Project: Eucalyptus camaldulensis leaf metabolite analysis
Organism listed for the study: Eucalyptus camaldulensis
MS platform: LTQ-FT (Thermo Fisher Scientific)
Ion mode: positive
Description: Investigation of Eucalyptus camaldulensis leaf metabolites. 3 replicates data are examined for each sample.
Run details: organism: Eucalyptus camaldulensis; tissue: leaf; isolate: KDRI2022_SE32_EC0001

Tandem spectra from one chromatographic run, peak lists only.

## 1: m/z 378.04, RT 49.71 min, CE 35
309.96 ... 100

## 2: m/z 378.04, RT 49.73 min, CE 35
309.98 ... 100

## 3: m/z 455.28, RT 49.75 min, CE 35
251.10 ... 100
205.25 ... 10
233.08 ... 10
217.28 ... 9
399.27 ... 7
303.20 ... 2
191.13 ... 2

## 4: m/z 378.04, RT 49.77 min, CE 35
309.99 ... 100

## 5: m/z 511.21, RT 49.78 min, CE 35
391.19 ... 100
392.21 ... 9
493.22 ... 5
465.16 ... 3

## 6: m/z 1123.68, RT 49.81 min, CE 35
1065.61 ... 100
1105.67 ... 26
994.56 ... 7
1066.54 ... 5
1037.63 ... 4
1095.61 ... 3
863.47 ... 3

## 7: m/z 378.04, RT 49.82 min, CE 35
309.97 ... 100

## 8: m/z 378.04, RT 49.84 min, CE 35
309.98 ... 100

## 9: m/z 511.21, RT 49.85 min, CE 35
391.19 ... 100
493.36 ... 13
392.29 ... 8
465.04 ... 4
271.19 ... 2
492.66 ... 2

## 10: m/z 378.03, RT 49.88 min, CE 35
309.97 ... 100

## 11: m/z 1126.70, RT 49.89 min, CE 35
1068.64 ... 100
1067.69 ... 82
1108.65 ... 28
1107.74 ... 19
1066.79 ... 15
997.68 ... 7
996.63 ... 6
1098.67 ... 5
1107.10 ... 3
1039.77 ... 3
1040.67 ... 3
1097.65 ... 3
995.75 ... 2

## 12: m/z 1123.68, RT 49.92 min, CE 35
1065.60 ... 100
1105.67 ... 25
994.60 ... 8
1037.61 ... 4
1066.71 ... 4
1095.67 ... 3
863.51 ... 2
